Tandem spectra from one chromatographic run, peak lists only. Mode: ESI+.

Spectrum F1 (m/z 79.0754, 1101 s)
strong (>30%): 61.0109 63.9979
medium (5-30%): 62.0187
weak (<5%): 62.9901

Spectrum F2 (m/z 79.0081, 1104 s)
strong (>30%): 61.0109 63.9979
medium (5-30%): 62.0187
weak (<5%): 62.9901

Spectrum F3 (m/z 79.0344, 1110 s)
strong (>30%): 61.0108 63.9979
medium (5-30%): 62.0187
weak (<5%): 62.9901

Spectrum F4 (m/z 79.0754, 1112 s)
strong (>30%): 61.0108 63.9979
medium (5-30%): 62.0187
weak (<5%): 62.9901

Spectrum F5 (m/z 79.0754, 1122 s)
strong (>30%): 61.0108 63.9979
medium (5-30%): 62.0186
weak (<5%): 62.9901

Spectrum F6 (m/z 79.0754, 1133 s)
strong (>30%): 61.0108 63.9979
medium (5-30%): 62.0186
weak (<5%): 62.9901

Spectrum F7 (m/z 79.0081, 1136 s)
strong (>30%): 61.0108 63.9978
medium (5-30%): 62.0186
weak (<5%): 62.9901

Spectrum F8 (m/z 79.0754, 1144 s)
strong (>30%): 61.0108 63.9978
medium (5-30%): 62.0186
weak (<5%): 62.9901

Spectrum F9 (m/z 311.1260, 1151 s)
strong (>30%): 142.9388 311.1261
weak (<5%): 67.0544 81.0700 95.0857 109.1014 121.1014 123.1170 135.1171 209.1326 251.1797 279.1930 293.1532 293.1894

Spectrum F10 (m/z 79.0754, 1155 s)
strong (>30%): 61.0108 63.9979
medium (5-30%): 62.0186
weak (<5%): 62.9901

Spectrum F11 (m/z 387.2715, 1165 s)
strong (>30%): 387.2717
weak (<5%): 62.9819 81.0700 91.0574 95.0856 121.0238 121.1012 285.0099 355.0699 355.1311 355.1872 355.2249 369.2406

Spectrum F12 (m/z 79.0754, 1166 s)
strong (>30%): 61.0108 63.9978
medium (5-30%): 62.0186
weak (<5%): 62.9901

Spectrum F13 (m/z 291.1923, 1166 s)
strong (>30%): 291.1937
medium (5-30%): 81.0699 95.0857 107.0857 109.1014 119.0857 121.1013 135.1168 245.1903 245.2263 249.1849 263.2373 273.1841 273.2215

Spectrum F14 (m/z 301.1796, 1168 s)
strong (>30%): 143.0857 157.1013 301.1783
medium (5-30%): 69.0700 109.1014 123.1169 131.0856 133.1012 159.1171 171.1169 213.1640 241.1586 255.2110 283.2055

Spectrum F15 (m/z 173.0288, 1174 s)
strong (>30%): 159.0133
medium (5-30%): 116.9663 130.9820 144.9977 156.9977 173.0290
weak (<5%): 111.0442 131.0858 145.1013 155.0706

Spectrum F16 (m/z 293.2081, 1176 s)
strong (>30%): 293.2095
medium (5-30%): 69.0702 81.0701 95.0857 109.1014 121.1014 123.1168 161.1328 243.2115 257.2280 261.1453 275.1634 275.1812
weak (<5%): 119.0860

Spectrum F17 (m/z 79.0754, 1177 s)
strong (>30%): 61.0108 63.9979
medium (5-30%): 62.0187
weak (<5%): 62.9901

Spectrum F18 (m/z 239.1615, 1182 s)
strong (>30%): 95.0858 109.0303 169.1013 183.1169 197.1329 207.7629 211.1490 225.0540 239.1643
medium (5-30%): 54.0194 79.0544

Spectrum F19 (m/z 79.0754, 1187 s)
strong (>30%): 61.0108 63.9979
medium (5-30%): 62.0186
weak (<5%): 62.9901

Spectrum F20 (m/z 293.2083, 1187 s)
strong (>30%): 293.2093
medium (5-30%): 57.0703 95.0854 121.1013 135.1170 151.1120 275.2007
weak (<5%): 69.0701 81.0701 83.0858 93.0701 109.1015 123.0242 243.2110

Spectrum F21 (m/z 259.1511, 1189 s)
strong (>30%): 259.1517
medium (5-30%): 129.0183
weak (<5%): 143.0858 145.1014 147.1169 157.1013 175.1119 185.0808 185.1326 199.1122 199.1484 201.1633 227.1065 241.1954

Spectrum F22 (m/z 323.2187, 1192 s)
strong (>30%): 323.2194
medium (5-30%): 57.0700 62.9819 81.0700 83.0857 95.0856 133.0777 133.1007 135.0555 255.1323 277.1961 291.1933 305.1903

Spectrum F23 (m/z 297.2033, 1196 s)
strong (>30%): 297.2039
weak (<5%): 57.0702 81.0702 83.0856 95.0858 109.1015 121.1014 135.1169 159.1182 251.1785 269.1899 279.1747 281.2025 283.0310

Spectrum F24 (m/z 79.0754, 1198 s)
strong (>30%): 61.0108 63.9979
medium (5-30%): 62.0187
weak (<5%): 62.9901

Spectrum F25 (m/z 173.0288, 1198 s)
strong (>30%): 159.0134 173.0291
medium (5-30%): 130.9821 144.9977 156.9978
weak (<5%): 111.0443 116.9663 131.0856 145.1015 155.0704

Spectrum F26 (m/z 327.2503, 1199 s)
strong (>30%): 327.2504
weak (<5%): 62.9819 89.0597 95.0857 107.0855 119.0856 142.9386 178.9459 259.1642 295.1676 309.1850 309.2224 313.1794

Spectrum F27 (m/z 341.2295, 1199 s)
strong (>30%): 341.2299
weak (<5%): 62.9820 67.0546 69.0699 95.0856 107.0855 157.1006 222.1454 309.1849 323.1991 327.1950

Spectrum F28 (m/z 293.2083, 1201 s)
strong (>30%): 293.2091
medium (5-30%): 81.0700 95.0855 107.0856 135.1167
weak (<5%): 62.9819 67.0544 72.9652 91.9960 102.8972 109.1015 123.1169

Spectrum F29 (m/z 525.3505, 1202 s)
strong (>30%): 525.3511
weak (<5%): 89.0599

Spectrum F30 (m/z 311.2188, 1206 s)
strong (>30%): 142.9483 227.0422 311.2196
medium (5-30%): 124.9377
weak (<5%): 62.9820 69.0701 81.0702 95.0858 109.1014 123.1169 135.1168 208.9961 265.1956 293.1895

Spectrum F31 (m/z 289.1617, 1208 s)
strong (>30%): 289.1621
medium (5-30%): 120.9663
weak (<5%): 62.9818 95.0856 109.1014 121.1015 133.1010 135.1167 149.1327 175.1489 204.1002 205.0601 271.1698 271.2059

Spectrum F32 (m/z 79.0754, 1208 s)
strong (>30%): 61.0108 63.9979
medium (5-30%): 62.0186
weak (<5%): 62.9901

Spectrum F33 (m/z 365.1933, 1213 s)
strong (>30%): 365.1902
medium (5-30%): 62.9820 89.0598 185.0424 203.0528 285.1440 307.2721 309.1314 333.2023
weak (<5%): 86.0897 126.0529 262.2139 303.1098 347.1992

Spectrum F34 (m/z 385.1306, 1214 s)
strong (>30%): 385.1310
weak (<5%): 144.9933 273.0051 313.1792 317.1478

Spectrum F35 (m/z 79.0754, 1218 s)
strong (>30%): 61.0108 63.9979
medium (5-30%): 62.0186
weak (<5%): 62.9901

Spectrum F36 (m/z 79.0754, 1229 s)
strong (>30%): 61.0108 63.9979
medium (5-30%): 62.0187
weak (<5%): 62.9901

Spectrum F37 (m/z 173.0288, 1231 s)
strong (>30%): 159.0133
medium (5-30%): 130.9820 144.9976 156.9977 173.0290
weak (<5%): 111.0443 116.9663 155.0701

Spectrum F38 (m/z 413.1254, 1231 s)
strong (>30%): 413.1261
medium (5-30%): 189.0161 301.1412
weak (<5%): 70.0974 80.1040 171.0051 244.0644 274.9769 355.2812 369.1468

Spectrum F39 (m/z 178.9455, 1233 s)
strong (>30%): 148.9353 178.9459
weak (<5%): 62.9819 119.0858 121.1017 133.1012 137.0964 161.0962 165.0071

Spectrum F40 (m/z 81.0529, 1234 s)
strong (>30%): 65.9937 81.0530
medium (5-30%): 63.0067
weak (<5%): 61.0109 64.0145 64.9859 79.0543

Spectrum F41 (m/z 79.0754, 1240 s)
strong (>30%): 61.0109 63.9979
medium (5-30%): 62.0187
weak (<5%): 62.9901

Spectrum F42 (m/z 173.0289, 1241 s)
strong (>30%): 159.0134
medium (5-30%): 116.9664 130.9821 144.9977 156.9978 173.0291
weak (<5%): 111.0442

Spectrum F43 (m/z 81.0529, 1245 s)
strong (>30%): 65.9937 81.0529
medium (5-30%): 63.0066
weak (<5%): 54.0422 64.0145 64.9859 79.0543

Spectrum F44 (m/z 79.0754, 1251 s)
strong (>30%): 61.0108 63.9979
medium (5-30%): 62.0186
weak (<5%): 62.9901

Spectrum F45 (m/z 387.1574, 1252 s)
strong (>30%): 387.1578
weak (<5%): 91.0574 285.0097 329.1940 355.0691 355.1306 369.1477

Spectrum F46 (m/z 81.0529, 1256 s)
strong (>30%): 65.9937 81.0529
medium (5-30%): 63.0066
weak (<5%): 53.0389 54.0422 64.0145 64.9859 79.0543

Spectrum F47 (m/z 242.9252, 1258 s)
strong (>30%): 106.9510 158.8694 166.8219 180.0637
medium (5-30%): 74.0904 98.0879 177.0885 212.1513 237.9954

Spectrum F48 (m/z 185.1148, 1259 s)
strong (>30%): 185.1153
medium (5-30%): 134.0492 139.0421 157.1013
weak (<5%): 52.9719 85.0535 103.1367 161.2060

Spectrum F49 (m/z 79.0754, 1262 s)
strong (>30%): 61.0108 63.9979
medium (5-30%): 62.0187
weak (<5%): 62.9901

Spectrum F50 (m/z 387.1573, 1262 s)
strong (>30%): 387.1580
weak (<5%): 91.0575

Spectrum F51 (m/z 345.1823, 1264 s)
strong (>30%): 273.1676
medium (5-30%): 53.9704 62.9820 131.0920 136.0323 210.8336 287.1255 303.0894 313.0850 313.1764

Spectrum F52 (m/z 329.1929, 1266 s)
strong (>30%): 329.1933
weak (<5%): 129.0183 229.1046

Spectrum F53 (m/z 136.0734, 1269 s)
strong (>30%): 136.0758
medium (5-30%): 83.8736 100.9143 108.0808

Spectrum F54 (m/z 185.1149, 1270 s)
strong (>30%): 185.1152
medium (5-30%): 129.0182 139.0421 157.1014
weak (<5%): 62.0319 67.0366 76.1003 101.8814 110.9602 139.0527 143.0862

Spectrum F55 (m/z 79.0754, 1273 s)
strong (>30%): 61.0108 63.9979
medium (5-30%): 62.0186
weak (<5%): 62.9901

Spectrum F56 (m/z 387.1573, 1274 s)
strong (>30%): 387.1579
weak (<5%): 193.0654

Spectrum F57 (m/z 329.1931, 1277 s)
strong (>30%): 329.1931
weak (<5%): 62.9819 89.9299 89.9332 129.0181 157.0132 209.9182 255.0994 271.1502

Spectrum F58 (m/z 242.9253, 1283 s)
strong (>30%): 106.9508 178.1623 180.0634 190.0518 194.2007
medium (5-30%): 72.9341

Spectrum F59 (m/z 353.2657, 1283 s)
strong (>30%): 353.2671
medium (5-30%): 62.9820 71.0606 90.9770 193.0885 254.0365 308.2953 321.1689 334.7872

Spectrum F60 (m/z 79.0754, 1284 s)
strong (>30%): 61.0108 63.9979
medium (5-30%): 62.0187
weak (<5%): 62.9901

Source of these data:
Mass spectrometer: Q Exactive HF
Study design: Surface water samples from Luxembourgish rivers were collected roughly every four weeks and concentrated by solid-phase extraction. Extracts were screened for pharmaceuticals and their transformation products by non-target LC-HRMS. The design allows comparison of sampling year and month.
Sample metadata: material: river surface water; setting: river, Luxembourg monitoring; extract: solid-phase extraction (HLB disk), acetonitrile/water 10:90; method: LC-HRMS Q Exactive HF, positive mode
Study: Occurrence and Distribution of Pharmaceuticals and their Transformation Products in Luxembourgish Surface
